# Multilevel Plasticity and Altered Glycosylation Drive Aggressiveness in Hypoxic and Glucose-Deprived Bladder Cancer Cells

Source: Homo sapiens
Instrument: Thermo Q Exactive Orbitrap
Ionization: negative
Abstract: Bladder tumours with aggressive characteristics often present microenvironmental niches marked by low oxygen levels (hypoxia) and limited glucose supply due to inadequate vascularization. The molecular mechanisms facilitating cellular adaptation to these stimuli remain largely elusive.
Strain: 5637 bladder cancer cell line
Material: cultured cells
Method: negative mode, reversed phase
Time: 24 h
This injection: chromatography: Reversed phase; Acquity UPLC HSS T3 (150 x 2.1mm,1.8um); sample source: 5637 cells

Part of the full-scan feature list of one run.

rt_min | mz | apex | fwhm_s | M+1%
4.24 | 198.9076 | 7.0e4 | 53 | -
4.24 | 224.9512 | 6.3e4 | 9 | -
4.26 | 167.1074 | 1.9e5 | 8 | -
4.26 | 169.0866 | 1.6e5 | 50 | -
4.26 | 239.1294 | 1.1e5 | 9 | -
4.26 | 101.0598 | 8.3e4 | 54 | -
4.26 | 387.8432 | 7.9e4 | 31 | -
4.28 | 338.8903 | 1.5e5 | 161 | -
4.28 | 225.1135 | 8.6e4 | 5 | -
4.30 | 213.9167 | 1.4e5 | 226 | -
4.30 | 298.1306 | 1.2e5 | 5 | -
4.30 | 308.9352 | 7.7e4 | 13 | -
4.30 | 424.7852 | 6.5e4 | 10 | -
4.32 | 349.2032 | 5.0e5 | 6 | -
4.32 | 322.8920 | 1.1e5 | 111 | -
4.32 | 195.9391 | 8.3e4 | 10 | -
4.32 | 275.8805 | 6.5e4 | 21 | -
4.34 | 187.8695 | 8.5e4 | 23 | -
4.34 | 108.9878 | 6.2e4 | 12 | -
4.36 | 280.1506 | 1.4e5 | 5 | -
4.36 | 191.9235 | 8.3e4 | 63 | -
4.39 | 310.1647 | 5.3e5 | 6 | -
4.39 | 388.1077 | 5.1e5 | 6 | -
4.39 | 278.1537 | 3.9e5 | 6 | -
4.39 | 348.1619 | 3.2e5 | 6 | -
4.39 | 326.1296 | 2.8e5 | 6 | -
4.39 | 143.9009 | 2.7e5 | 308 | -
4.39 | 472.0601 | 2.6e5 | 8 | -
4.39 | 332.0734 | 2.2e5 | 6 | -
4.39 | 359.0924 | 2.1e5 | 6 | -
4.39 | 356.1577 | 2.0e5 | 6 | -
4.39 | 395.0690 | 2.0e5 | 5 | -
4.39 | 225.1501 | 1.1e5 | 5 | -
4.39 | 214.8718 | 8.4e4 | 12 | -
4.39 | 302.9798 | 7.7e4 | 44 | -
4.39 | 263.8777 | 6.9e4 | 8 | -
4.39 | 257.8199 | 6.7e4 | 10 | -
4.39 | 129.0185 | 6.7e4 | 10 | -
4.41 | 456.2384 | 3.4e5 | 7 | -
4.41 | 241.1450 | 1.1e5 | 9 | -
